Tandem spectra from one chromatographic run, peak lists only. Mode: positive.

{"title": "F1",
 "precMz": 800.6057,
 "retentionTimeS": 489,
 "msms": [[800.6063, 100], [798.5901, 36], [797.6367, 19], [796.6309, 6], [780.6308, 5], [779.6269, 12], [724.5488, 6], [717.5447, 4], [716.5540, 14], [715.5483, 31], [714.5368, 21], [713.5330, 55], [712.5234, 43], [711.5184, 88], [699.5537, 5], [539.3754, 6], [538.3719, 19], [503.4094, 4], [502.4084, 5], [498.3761, 10], [236.1342, 10], [184.0535, 7]]}

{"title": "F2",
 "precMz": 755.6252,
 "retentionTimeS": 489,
 "msms": [[755.6222, 6], [753.6089, 49], [752.6047, 100], [751.5939, 3], [738.6180, 9], [737.6142, 33], [736.6108, 75], [735.5983, 10], [734.5959, 17], [684.5563, 6], [672.5265, 9], [671.5236, 34], [667.4917, 3], [514.3701, 7], [498.3764, 12], [496.3598, 9], [480.3639, 3], [476.3815, 4], [475.3784, 14], [474.3752, 42], [456.3642, 6], [236.1342, 15]]}

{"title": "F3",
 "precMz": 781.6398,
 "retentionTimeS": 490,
 "msms": [[781.6364, 7], [779.6255, 55], [778.6209, 100], [777.6101, 4], [764.6323, 11], [763.6307, 39], [762.6265, 84], [761.6147, 11], [760.6118, 20], [752.6071, 4], [516.3852, 5], [514.3704, 9], [502.4015, 4], [501.3947, 11], [500.3912, 32], [499.3796, 5], [498.3752, 16], [496.3609, 6], [482.3797, 6], [474.3755, 5], [236.1340, 14], [184.0539, 11]]}

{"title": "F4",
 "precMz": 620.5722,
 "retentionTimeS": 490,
 "msms": [[620.5725, 100], [618.5895, 2], [603.5458, 4], [540.0054, 4], [408.4070, 5], [407.4019, 29], [406.3978, 97], [369.3022, 2], [351.2917, 3], [272.2191, 3], [255.1933, 4], [115.0603, 5]]}

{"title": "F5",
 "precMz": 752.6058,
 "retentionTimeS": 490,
 "msms": [[752.6055, 100], [750.5904, 59], [738.6185, 4], [737.6143, 24], [736.6107, 57], [735.5982, 11], [734.5952, 21], [671.5244, 3], [515.3749, 3], [514.3710, 9], [513.3602, 2], [512.3558, 7], [498.3756, 7], [497.3635, 2], [496.3594, 7], [476.3818, 3], [475.3784, 18], [474.3752, 62], [457.3678, 3], [456.3633, 9], [236.1340, 18], [144.0789, 3]]}

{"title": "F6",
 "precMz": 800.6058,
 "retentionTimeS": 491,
 "msms": [[800.6055, 100], [798.5912, 11], [797.6362, 20], [796.6317, 5], [788.6426, 4], [779.6234, 8], [743.5445, 4], [741.5322, 6], [726.5676, 4], [716.5524, 15], [715.5480, 38], [714.5384, 30], [713.5342, 64], [712.5223, 10], [711.5187, 25], [699.5549, 5], [539.3752, 4], [538.3705, 12], [502.4068, 5], [498.3761, 8], [236.1339, 8], [184.0539, 6]]}

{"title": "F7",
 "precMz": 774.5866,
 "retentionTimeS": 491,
 "msms": [[774.5882, 56], [772.5742, 18], [762.6265, 26], [761.6141, 14], [760.6110, 39], [715.5139, 8], [700.5482, 9], [690.5363, 13], [689.5319, 37], [688.5212, 45], [687.5175, 100], [686.5058, 18], [685.5027, 39], [514.3719, 17], [512.3559, 9], [502.4037, 6], [501.3947, 12], [500.3916, 58], [498.3757, 10], [496.3593, 13], [482.3801, 9], [236.1341, 18]]}

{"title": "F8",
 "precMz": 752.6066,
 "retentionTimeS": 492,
 "msms": [[752.6067, 100], [750.5913, 20], [738.6177, 3], [737.6149, 18], [736.6110, 43], [735.5989, 11], [734.5962, 22], [671.5234, 3], [515.3740, 3], [514.3715, 9], [512.3560, 2], [498.3753, 5], [497.3641, 2], [496.3611, 8], [476.3820, 2], [475.3788, 14], [474.3752, 50], [457.3685, 2], [456.3640, 8], [237.1378, 2], [236.1339, 15], [144.0793, 2]]}

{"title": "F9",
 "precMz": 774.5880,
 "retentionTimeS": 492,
 "msms": [[774.5881, 59], [772.5730, 9], [762.6280, 45], [761.6152, 13], [760.6115, 44], [715.5137, 9], [700.5495, 8], [690.5369, 12], [689.5316, 33], [688.5218, 48], [687.5179, 100], [686.5065, 9], [685.5020, 22], [514.3723, 19], [512.3574, 7], [502.4084, 14], [501.3958, 12], [500.3921, 59], [498.3748, 8], [496.3591, 15], [482.3804, 11], [236.1336, 21]]}

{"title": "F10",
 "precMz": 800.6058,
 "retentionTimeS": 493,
 "msms": [[800.6068, 100], [798.6348, 8], [797.6362, 13], [796.6320, 4], [788.6422, 8], [779.6274, 6], [743.5425, 6], [741.5337, 5], [726.5677, 4], [717.5526, 4], [716.5535, 21], [715.5503, 51], [714.5394, 28], [713.5339, 61], [712.5222, 4], [711.5186, 8], [699.5535, 8], [539.3740, 5], [538.3726, 16], [498.3765, 9], [236.1341, 7], [184.0543, 7]]}

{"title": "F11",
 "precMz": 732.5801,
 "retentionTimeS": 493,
 "msms": [[732.5797, 10], [499.3793, 9], [498.3758, 43], [481.3682, 3], [480.3641, 13], [475.3788, 20], [474.3751, 100], [472.3601, 3], [470.3433, 4], [457.3672, 3], [456.3645, 15], [237.1371, 2], [236.1340, 31], [162.0913, 2], [144.0791, 4]]}

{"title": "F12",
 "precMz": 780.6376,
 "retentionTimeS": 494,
 "msms": [[780.6318, 13], [778.6226, 73], [777.6105, 4], [765.6378, 2], [764.6340, 14], [763.6310, 50], [762.6273, 100], [761.6149, 5], [760.6114, 10], [514.3709, 5], [512.3582, 3], [503.4101, 6], [502.4071, 21], [501.3956, 5], [500.3913, 17], [498.3754, 3], [497.3632, 3], [496.3601, 11], [484.3948, 3], [482.3798, 2], [236.1343, 10], [184.0541, 4]]}

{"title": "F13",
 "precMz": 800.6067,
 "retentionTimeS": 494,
 "msms": [[800.6066, 100], [798.6359, 5], [798.5975, 5], [797.6357, 9], [788.6431, 6], [779.6265, 3], [743.5465, 4], [741.5327, 3], [716.5535, 15], [715.5504, 38], [714.5376, 22], [713.5354, 45], [711.5173, 4], [700.5546, 3], [699.5558, 6], [539.3746, 6], [538.3721, 18], [528.4240, 4], [499.3807, 3], [498.3754, 9], [236.1340, 8], [184.0539, 5]]}

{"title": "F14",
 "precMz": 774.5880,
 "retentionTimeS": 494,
 "msms": [[774.5900, 82], [772.5791, 7], [762.6265, 84], [761.6157, 19], [760.6111, 45], [715.5176, 7], [700.5483, 7], [690.5384, 10], [689.5303, 27], [688.5210, 46], [687.5182, 100], [685.5022, 12], [514.3712, 21], [512.3549, 16], [502.4074, 49], [501.3947, 16], [500.3923, 69], [498.3728, 7], [496.3609, 20], [484.3944, 8], [482.3801, 12], [236.1338, 33]]}

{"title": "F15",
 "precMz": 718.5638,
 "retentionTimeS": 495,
 "msms": [[718.5630, 46], [600.5068, 5], [599.5025, 8], [498.3753, 4], [458.3412, 14], [457.3301, 25], [456.3269, 81], [439.3212, 5], [438.3164, 16], [365.2796, 26], [364.2763, 100], [337.2639, 13], [318.2689, 7], [236.1342, 4], [195.0871, 5], [194.0837, 51], [176.0721, 15], [158.0597, 38], [148.0742, 12], [130.0619, 4], [114.0286, 5], [102.0275, 7]]}

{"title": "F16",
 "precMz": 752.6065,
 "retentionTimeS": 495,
 "msms": [[752.6060, 100], [750.5904, 15], [749.5788, 12], [738.6172, 2], [737.6151, 12], [736.6102, 30], [735.5984, 11], [734.5948, 22], [671.5234, 3], [515.3723, 2], [514.3726, 8], [498.3763, 3], [497.3627, 2], [496.3604, 6], [476.3808, 2], [475.3785, 13], [474.3751, 43], [457.3659, 2], [456.3640, 7], [237.1378, 2], [236.1337, 13], [144.0791, 2]]}

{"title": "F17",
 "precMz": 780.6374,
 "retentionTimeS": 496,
 "msms": [[780.6305, 16], [778.6218, 90], [777.6062, 4], [765.6353, 3], [764.6351, 15], [763.6299, 52], [762.6268, 100], [761.6131, 4], [760.6111, 8], [695.5244, 3], [514.3707, 4], [512.3557, 5], [503.4107, 8], [502.4073, 29], [501.3947, 4], [500.3912, 12], [497.3662, 2], [496.3600, 10], [484.3951, 4], [478.3476, 2], [236.1340, 10], [184.0541, 6]]}

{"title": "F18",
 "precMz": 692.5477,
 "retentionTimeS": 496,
 "msms": [[692.5474, 70], [573.4855, 15], [457.3302, 12], [456.3267, 45], [438.3153, 16], [432.3224, 10], [431.3138, 24], [430.3102, 85], [412.2989, 13], [365.2796, 28], [364.2768, 100], [339.2635, 18], [338.2605, 70], [337.2638, 13], [318.2698, 10], [311.2486, 8], [194.0840, 90], [176.0721, 22], [158.0594, 64], [148.0736, 24], [114.0292, 10], [102.0273, 10]]}

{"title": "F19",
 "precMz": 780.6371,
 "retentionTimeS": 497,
 "msms": [[780.6329, 22], [778.6218, 100], [777.6086, 3], [764.6339, 9], [763.6304, 32], [762.6268, 62], [760.6100, 4], [696.5269, 4], [695.5238, 9], [514.3677, 2], [513.3602, 3], [512.3555, 7], [503.4120, 9], [502.4074, 28], [501.3924, 2], [500.3917, 7], [498.3740, 2], [497.3611, 2], [496.3599, 6], [484.3962, 4], [236.1339, 9], [184.0540, 8]]}

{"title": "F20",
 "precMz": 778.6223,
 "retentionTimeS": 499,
 "msms": [[778.6219, 100], [776.6055, 10], [775.5956, 6], [764.6351, 4], [763.6299, 19], [762.6266, 44], [760.6144, 3], [708.5579, 3], [696.5298, 7], [695.5246, 18], [516.3870, 4], [513.3602, 3], [512.3546, 8], [503.4118, 8], [502.4063, 23], [501.3954, 3], [500.3918, 10], [498.3752, 4], [496.3624, 4], [484.3974, 3], [236.1343, 10], [184.0542, 9]]}

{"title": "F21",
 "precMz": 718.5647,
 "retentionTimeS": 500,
 "msms": [[718.5641, 42], [600.5070, 4], [599.5051, 10], [460.3597, 6], [458.3377, 8], [457.3304, 24], [456.3278, 81], [439.3192, 5], [438.3164, 17], [366.2837, 4], [365.2800, 26], [364.2767, 100], [337.2640, 15], [318.2679, 8], [195.0875, 5], [194.0838, 47], [176.0715, 13], [158.0596, 34], [148.0747, 12], [130.0620, 5], [114.0295, 5], [102.0273, 7]]}

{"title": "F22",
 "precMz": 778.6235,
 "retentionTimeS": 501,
 "msms": [[778.6234, 100], [776.6085, 12], [775.6176, 6], [764.6400, 7], [763.6299, 19], [762.6276, 44], [760.6138, 7], [708.5592, 8], [696.5302, 19], [695.5258, 53], [689.5326, 4], [516.3893, 6], [512.3561, 9], [503.4124, 7], [502.4068, 25], [501.3951, 5], [500.3928, 12], [498.3774, 8], [496.3603, 3], [484.3957, 3], [236.1344, 12], [184.0545, 19]]}

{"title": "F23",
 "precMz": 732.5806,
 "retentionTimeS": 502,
 "msms": [[732.5801, 12], [730.5629, 3], [643.4929, 4], [499.3801, 16], [498.3766, 70], [481.3684, 5], [480.3651, 20], [475.3795, 19], [474.3757, 100], [473.3630, 16], [472.3599, 60], [471.3474, 4], [470.3441, 12], [457.3672, 3], [456.3645, 15], [455.3525, 2], [454.3490, 9], [237.1370, 4], [236.1343, 46], [208.1012, 4], [162.0919, 4], [144.0793, 7]]}

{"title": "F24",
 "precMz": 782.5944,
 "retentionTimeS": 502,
 "msms": [[782.5953, 74], [780.6371, 15], [779.6257, 7], [765.6440, 2], [764.6433, 4], [763.6316, 4], [762.6271, 9], [723.5184, 3], [710.5714, 2], [709.5602, 6], [708.5579, 13], [698.5400, 5], [697.5354, 18], [696.5286, 47], [695.5252, 100], [502.4081, 3], [500.3921, 3], [417.2902, 2], [415.2770, 6], [393.2931, 2], [236.1354, 3], [184.0546, 10]]}

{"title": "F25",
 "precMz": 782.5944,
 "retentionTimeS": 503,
 "msms": [[782.5939, 67], [780.6392, 8], [779.6267, 3], [764.6405, 3], [763.6329, 2], [762.6278, 5], [723.5182, 3], [710.5677, 3], [709.5591, 7], [708.5565, 15], [698.5400, 5], [697.5344, 18], [696.5278, 48], [695.5246, 100], [502.4067, 2], [500.3897, 2], [417.2912, 3], [415.2768, 8], [393.2934, 3], [184.0543, 7]]}

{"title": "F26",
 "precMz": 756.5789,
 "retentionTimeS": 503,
 "msms": [[756.5779, 3], [754.6224, 5], [684.5561, 3], [672.5277, 9], [671.5242, 21], [670.5121, 2], [669.5089, 4], [499.3799, 21], [498.3764, 100], [481.3687, 4], [480.3650, 18], [236.1342, 20], [144.0793, 3]]}

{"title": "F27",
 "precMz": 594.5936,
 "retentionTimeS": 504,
 "msms": [[594.5931, 100], [592.5756, 3], [578.5684, 3], [577.5757, 3], [576.5739, 1], [537.5310, 1], [536.5441, 2], [535.5465, 2], [479.4928, 2], [462.4661, 2], [422.4362, 3], [410.4263, 2], [409.4172, 17], [408.4142, 53], [312.3190, 1], [311.2856, 2], [170.1336, 5], [156.1167, 5], [129.1131, 1], [111.0901, 1]]}

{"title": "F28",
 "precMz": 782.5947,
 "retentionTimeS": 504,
 "msms": [[782.5942, 68], [780.6371, 5], [764.6436, 2], [762.6292, 3], [723.5193, 2], [710.5655, 2], [709.5598, 7], [708.5559, 15], [698.5385, 4], [697.5354, 17], [696.5280, 47], [695.5246, 100], [444.3400, 2], [417.2923, 3], [415.2766, 7], [393.2938, 3], [184.0543, 6]]}

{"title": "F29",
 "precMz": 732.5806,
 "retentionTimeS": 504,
 "msms": [[732.5793, 24], [643.4923, 3], [499.3795, 11], [498.3760, 50], [481.3687, 3], [480.3650, 14], [475.3787, 20], [474.3753, 100], [473.3625, 6], [472.3590, 23], [471.3463, 7], [470.3434, 24], [456.3643, 14], [454.3484, 3], [378.2931, 4], [237.1374, 3], [236.1342, 35], [208.1004, 8], [172.0768, 4], [162.0912, 5], [144.0789, 5], [116.0449, 4]]}

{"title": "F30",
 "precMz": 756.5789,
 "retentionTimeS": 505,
 "msms": [[756.5803, 2], [754.6213, 5], [684.5558, 3], [672.5272, 8], [671.5243, 20], [669.5088, 3], [499.3796, 21], [498.3763, 100], [481.3670, 4], [480.3651, 19], [236.1341, 20], [144.0790, 3]]}

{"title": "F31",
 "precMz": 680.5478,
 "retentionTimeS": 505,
 "msms": [[680.5452, 76], [664.4622, 31], [663.4568, 43], [608.3961, 34], [607.3895, 73], [552.3318, 37], [551.3256, 83], [496.2665, 28], [495.2635, 84], [456.3271, 44], [419.3151, 29], [418.3109, 100], [365.2770, 27], [364.2772, 100], [337.2637, 18], [327.2648, 23], [326.2585, 79], [194.0839, 94], [176.0704, 16], [158.0593, 64], [148.0745, 26], [115.0607, 36]]}

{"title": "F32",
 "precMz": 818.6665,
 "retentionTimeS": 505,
 "msms": [[802.6613, 3], [763.6256, 4], [762.6218, 18], [761.6147, 51], [760.6127, 100], [758.5925, 4], [736.6158, 3], [558.4739, 4], [499.3811, 6], [498.3761, 23], [480.3672, 5], [236.1349, 3]]}

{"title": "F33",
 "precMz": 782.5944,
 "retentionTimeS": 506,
 "msms": [[782.5942, 63], [780.6378, 4], [723.5203, 3], [710.5655, 2], [709.5598, 7], [708.5569, 15], [698.5402, 4], [697.5340, 16], [696.5279, 47], [695.5242, 100], [417.2916, 3], [415.2764, 7], [393.2930, 3], [184.0541, 5]]}

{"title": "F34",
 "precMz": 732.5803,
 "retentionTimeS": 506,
 "msms": [[732.5801, 22], [499.3797, 10], [498.3762, 46], [481.3687, 3], [480.3647, 14], [475.3789, 20], [474.3755, 100], [473.3640, 4], [472.3590, 16], [471.3471, 7], [470.3438, 23], [457.3681, 3], [456.3640, 14], [454.3489, 2], [378.2932, 4], [237.1370, 3], [236.1342, 33], [208.1007, 8], [172.0763, 4], [162.0912, 4], [144.0791, 5], [116.0449, 4]]}

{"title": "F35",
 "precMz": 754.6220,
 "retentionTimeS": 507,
 "msms": [[754.6234, 17], [752.6064, 10], [737.6121, 2], [736.6113, 5], [685.5582, 3], [684.5546, 9], [672.5267, 18], [671.5237, 57], [670.5105, 3], [669.5065, 7], [499.3799, 2], [498.3764, 100], [480.3651, 20], [475.3801, 2], [474.3744, 7], [415.2763, 2], [393.2932, 3], [236.1342, 25], [144.0794, 3]]}

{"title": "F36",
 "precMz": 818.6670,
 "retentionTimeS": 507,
 "msms": [[763.6276, 5], [762.6212, 19], [761.6154, 49], [760.6122, 100], [758.5923, 4], [736.6082, 2], [558.4733, 2], [499.3804, 5], [498.3769, 23], [480.3627, 4], [236.1351, 3]]}

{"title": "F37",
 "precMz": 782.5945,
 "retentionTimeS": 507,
 "msms": [[782.5940, 68], [780.6367, 3], [723.5212, 3], [710.5660, 2], [709.5603, 7], [708.5566, 14], [698.5393, 4], [697.5337, 17], [696.5280, 47], [695.5246, 100], [679.5297, 2], [444.3403, 2], [417.2921, 3], [415.2758, 7], [393.2943, 3], [184.0546, 5]]}

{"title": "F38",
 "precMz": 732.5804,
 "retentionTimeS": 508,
 "msms": [[732.5796, 19], [499.3797, 9], [498.3761, 43], [481.3680, 3], [480.3650, 12], [475.3788, 19], [474.3756, 100], [473.3628, 3], [472.3597, 11], [471.3484, 6], [470.3437, 19], [457.3687, 3], [456.3644, 14], [378.2925, 4], [237.1372, 2], [236.1343, 31], [208.1007, 7], [172.0767, 3], [162.0913, 3], [144.0787, 5], [116.0453, 3]]}

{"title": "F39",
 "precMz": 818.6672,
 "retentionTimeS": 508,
 "msms": [[763.6269, 5], [762.6228, 19], [761.6156, 54], [760.6119, 100], [758.5914, 3], [736.6155, 2], [558.4697, 2], [499.3790, 7], [498.3769, 20], [480.3641, 4], [236.1338, 3]]}

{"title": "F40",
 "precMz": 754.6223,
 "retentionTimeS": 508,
 "msms": [[754.6235, 13], [752.6088, 8], [736.6137, 4], [685.5601, 3], [684.5551, 8], [672.5284, 15], [671.5244, 50], [670.5141, 2], [669.5079, 5], [499.3795, 2], [498.3765, 100], [480.3654, 19], [474.3760, 5], [415.2764, 2], [236.1342, 24], [144.0793, 3]]}

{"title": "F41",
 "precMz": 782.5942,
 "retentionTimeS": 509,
 "msms": [[782.5939, 66], [780.6395, 3], [723.5201, 3], [710.5656, 3], [709.5602, 7], [708.5565, 14], [698.5392, 4], [697.5334, 17], [696.5283, 47], [695.5248, 100], [444.3400, 2], [417.2912, 3], [415.2759, 8], [393.2934, 3], [184.0542, 5]]}

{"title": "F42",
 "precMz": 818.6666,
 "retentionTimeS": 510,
 "msms": [[763.6285, 4], [762.6201, 19], [761.6155, 54], [760.6119, 100], [759.5972, 2], [758.5942, 3], [736.6114, 3], [558.4744, 4], [499.3803, 5], [498.3761, 24], [480.3678, 3], [236.1342, 3]]}

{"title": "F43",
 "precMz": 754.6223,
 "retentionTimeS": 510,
 "msms": [[754.6225, 10], [752.6091, 7], [736.6115, 3], [685.5589, 2], [684.5567, 7], [672.5258, 13], [671.5234, 43], [669.5086, 4], [498.3759, 100], [480.3652, 19], [474.3764, 3], [236.1344, 26], [144.0797, 3]]}

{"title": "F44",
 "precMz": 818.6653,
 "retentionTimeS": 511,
 "msms": [[763.6262, 5], [762.6205, 19], [761.6138, 52], [760.6110, 100], [758.5942, 3], [558.4717, 3], [499.3797, 6], [498.3758, 23], [480.3626, 4], [236.1331, 4], [153.1158, 3]]}

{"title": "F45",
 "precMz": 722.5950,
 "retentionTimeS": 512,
 "msms": [[722.5948, 26], [720.5770, 3], [687.4405, 3], [686.4402, 32], [685.4368, 100], [664.4553, 8], [663.4539, 16], [608.3943, 8], [607.3904, 18], [552.3307, 7], [551.3267, 23], [496.2655, 5], [495.2631, 17], [484.3606, 4], [461.3633, 3], [460.3592, 10], [439.2001, 2], [222.1174, 3], [130.0622, 4]]}

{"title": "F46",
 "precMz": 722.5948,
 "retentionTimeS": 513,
 "msms": [[722.5941, 100], [720.5773, 13], [719.6286, 6], [686.4403, 16], [685.4364, 56], [676.5844, 4], [663.4529, 7], [607.3917, 10], [551.3282, 11], [498.3766, 8], [495.2620, 8], [485.3640, 4], [484.3605, 13], [461.3635, 9], [460.3594, 37], [458.3409, 6], [442.3480, 4], [236.1333, 7], [222.1184, 8], [194.0829, 4], [130.0624, 12], [84.0519, 4]]}

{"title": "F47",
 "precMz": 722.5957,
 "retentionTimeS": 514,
 "msms": [[722.5951, 100], [720.5797, 13], [719.6251, 4], [686.4390, 6], [685.4366, 15], [607.3864, 3], [551.3270, 3], [498.3756, 8], [495.2603, 3], [485.3611, 4], [484.3617, 11], [461.3617, 10], [460.3587, 38], [458.3456, 6], [456.3250, 3], [365.2783, 3], [364.2756, 3], [236.1339, 7], [222.1178, 7], [194.0834, 4], [130.0619, 13], [84.0512, 6]]}

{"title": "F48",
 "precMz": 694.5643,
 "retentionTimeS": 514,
 "msms": [[694.5634, 76], [597.4844, 21], [576.5078, 16], [575.5049, 34], [457.3315, 15], [456.3265, 37], [438.3181, 11], [433.3307, 22], [432.3284, 82], [414.3129, 13], [380.3101, 12], [365.2787, 23], [364.2770, 100], [352.2776, 16], [341.2831, 9], [340.2760, 62], [337.2630, 13], [194.0835, 74], [176.0722, 22], [158.0598, 59], [148.0750, 19], [130.0618, 17]]}

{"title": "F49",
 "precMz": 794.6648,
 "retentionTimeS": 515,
 "msms": [[792.6301, 4], [791.6539, 3], [761.6156, 17], [760.6114, 30], [739.6120, 2], [738.6165, 13], [737.6132, 52], [736.6109, 100], [735.5997, 4], [734.6002, 8], [724.5265, 4], [713.5116, 3], [712.5039, 14], [711.5001, 44], [500.3937, 7], [499.3770, 2], [498.3768, 5], [496.3568, 3], [475.3743, 3], [474.3771, 17], [236.1334, 3], [184.0540, 4]]}

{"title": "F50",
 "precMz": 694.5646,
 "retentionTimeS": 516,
 "msms": [[694.5635, 74], [597.4858, 17], [576.5020, 9], [575.5024, 26], [457.3269, 12], [456.3272, 57], [438.3156, 8], [433.3291, 22], [432.3278, 86], [414.3142, 12], [365.2806, 25], [364.2766, 100], [341.2771, 14], [340.2752, 54], [337.2628, 12], [313.2645, 12], [194.0835, 86], [176.0717, 23], [158.0601, 53], [148.0749, 12], [114.0296, 9], [102.0292, 15]]}

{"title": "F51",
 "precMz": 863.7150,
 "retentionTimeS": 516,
 "msms": [[861.6631, 6], [860.6688, 9], [847.7046, 4], [846.6857, 8], [828.6818, 3], [782.5925, 4], [762.6214, 3], [761.6183, 9], [760.6098, 16], [758.5956, 3], [750.5977, 2], [737.6147, 6], [736.6139, 13], [724.5785, 3], [571.4750, 3], [570.4694, 3], [498.3750, 6], [474.3795, 2], [105.0839, 4], [104.0798, 100]]}

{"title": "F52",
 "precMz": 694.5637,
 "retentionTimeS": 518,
 "msms": [[694.5630, 86], [597.4848, 12], [576.5009, 9], [575.5037, 24], [457.3334, 13], [456.3271, 42], [438.3144, 15], [433.3291, 22], [432.3265, 95], [414.3148, 9], [365.2805, 21], [364.2771, 100], [341.2805, 10], [340.2739, 70], [337.2640, 15], [313.2623, 8], [194.0842, 82], [176.0714, 24], [158.0598, 59], [148.0741, 12], [130.0616, 10], [102.0281, 12]]}

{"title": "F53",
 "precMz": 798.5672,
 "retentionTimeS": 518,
 "msms": [[798.5644, 85], [796.6055, 4], [795.5903, 5], [740.6130, 3], [739.6168, 5], [739.4926, 4], [738.6190, 29], [737.6131, 81], [736.6100, 50], [724.5250, 9], [715.5483, 6], [714.5109, 10], [713.5099, 20], [712.5014, 45], [711.4971, 100], [499.3771, 3], [498.3754, 7], [475.3803, 8], [474.3726, 17], [460.3191, 3], [236.1320, 6], [184.0548, 13]]}

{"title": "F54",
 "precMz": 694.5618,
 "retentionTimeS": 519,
 "msms": [[694.5632, 71], [576.5079, 10], [575.5025, 12], [457.3280, 10], [456.3281, 40], [438.3149, 14], [433.3279, 20], [432.3257, 100], [414.3153, 12], [365.2781, 25], [364.2764, 88], [341.2795, 16], [340.2755, 58], [337.2635, 13], [318.2668, 6], [313.2599, 11], [194.0840, 79], [176.0714, 21], [158.0597, 46], [148.0750, 20], [130.0630, 7], [102.0271, 12]]}

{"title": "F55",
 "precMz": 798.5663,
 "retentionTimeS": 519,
 "msms": [[798.5683, 75], [796.6114, 6], [795.5995, 6], [739.6236, 8], [739.4969, 4], [738.6178, 38], [737.6138, 100], [736.6106, 63], [725.5374, 3], [724.5310, 9], [715.5544, 8], [714.5203, 6], [713.5052, 17], [712.5006, 37], [711.4997, 86], [499.3751, 5], [498.3766, 13], [475.3788, 11], [474.3720, 15], [456.3665, 4], [236.1341, 6], [184.0533, 20]]}

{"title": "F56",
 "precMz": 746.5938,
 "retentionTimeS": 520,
 "msms": [[746.5941, 100], [744.5754, 33], [743.6135, 5], [743.5696, 5], [700.5928, 6], [671.5386, 4], [670.5359, 7], [659.5192, 5], [658.5140, 19], [657.5037, 32], [599.5070, 4], [498.3779, 6], [487.3788, 4], [486.3726, 14], [485.3628, 21], [484.3589, 75], [466.3435, 4], [438.3528, 5], [222.1169, 20], [130.0617, 33], [102.0276, 6], [84.0515, 8]]}

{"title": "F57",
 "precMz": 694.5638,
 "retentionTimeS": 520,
 "msms": [[694.5644, 78], [576.5057, 10], [575.5021, 16], [457.3315, 13], [456.3269, 46], [438.3152, 10], [433.3307, 26], [432.3264, 88], [414.3156, 12], [365.2802, 24], [364.2760, 100], [341.2788, 16], [340.2765, 66], [337.2640, 12], [313.2603, 9], [194.0840, 88], [176.0721, 26], [158.0597, 63], [148.0751, 23], [130.0614, 13], [114.0290, 8], [102.0276, 13]]}

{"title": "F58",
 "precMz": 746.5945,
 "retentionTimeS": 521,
 "msms": [[746.5952, 100], [744.5760, 18], [743.6021, 3], [701.5941, 3], [700.5933, 5], [658.5092, 8], [657.5060, 16], [599.5053, 3], [498.3776, 4], [486.3729, 8], [485.3642, 19], [484.3594, 65], [474.3761, 3], [466.3468, 4], [439.3553, 3], [438.3529, 6], [236.1335, 4], [222.1163, 17], [186.0921, 2], [130.0624, 32], [102.0284, 3], [84.0513, 10]]}

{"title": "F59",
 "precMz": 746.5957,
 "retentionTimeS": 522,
 "msms": [[746.5950, 100], [744.5768, 8], [743.5598, 2], [701.5929, 3], [700.5878, 8], [658.5208, 2], [657.5060, 6], [600.5070, 3], [599.5053, 4], [498.3772, 3], [486.3733, 10], [485.3632, 18], [484.3596, 69], [474.3770, 2], [466.3502, 3], [439.3548, 3], [438.3541, 7], [236.1364, 4], [222.1166, 14], [130.0617, 26], [102.0276, 7], [84.0513, 9]]}

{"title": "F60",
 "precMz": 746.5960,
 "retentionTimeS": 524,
 "msms": [[746.5941, 100], [744.5756, 5], [701.5928, 4], [700.5876, 8], [657.5078, 4], [599.5016, 3], [498.3774, 3], [488.3845, 2], [487.3751, 2], [486.3734, 10], [485.3625, 20], [484.3597, 72], [466.3479, 3], [439.3593, 2], [438.3538, 6], [236.1313, 4], [222.1182, 16], [186.0948, 3], [131.0653, 3], [130.0619, 26], [102.0279, 5], [84.0506, 11]]}

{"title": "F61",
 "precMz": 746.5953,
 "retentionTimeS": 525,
 "msms": [[746.5953, 100], [744.5773, 10], [743.5592, 4], [701.5919, 4], [700.5900, 7], [658.5114, 4], [657.5106, 9], [599.5002, 3], [498.3770, 5], [486.3706, 8], [485.3625, 22], [484.3594, 69], [474.3746, 3], [466.3463, 4], [438.3520, 5], [236.1330, 3], [223.1209, 2], [222.1175, 20], [186.0934, 3], [130.0617, 25], [102.0282, 6], [84.0509, 7]]}

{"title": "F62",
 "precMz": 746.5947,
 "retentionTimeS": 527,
 "msms": [[746.5947, 100], [744.5744, 17], [743.5596, 6], [701.5910, 5], [700.5891, 9], [658.5137, 8], [657.5056, 14], [599.5057, 3], [498.3751, 4], [486.3738, 11], [485.3621, 22], [484.3595, 70], [466.3525, 3], [439.3532, 3], [438.3539, 8], [236.1368, 3], [222.1167, 20], [186.0945, 4], [176.1067, 3], [130.0617, 31], [102.0272, 8], [84.0508, 8]]}

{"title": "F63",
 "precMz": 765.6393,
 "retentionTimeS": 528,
 "msms": [[763.6266, 34], [762.6208, 100], [761.6140, 14], [501.3900, 4], [500.3851, 21], [499.3791, 22], [498.3756, 16], [482.3740, 4], [481.3688, 4], [480.3644, 3], [237.1370, 4], [236.1339, 10]]}

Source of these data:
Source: Cortinarius caperatus
Acquired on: impact HD
Study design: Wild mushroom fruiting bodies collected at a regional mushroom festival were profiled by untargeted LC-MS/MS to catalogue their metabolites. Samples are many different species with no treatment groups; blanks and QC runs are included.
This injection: material: mushroom fruiting body tissue; setting: wild collected, mushroom festival, rural; extract: methanol
Dataset: Mount Pisgah Mushrooms 2019 Samples
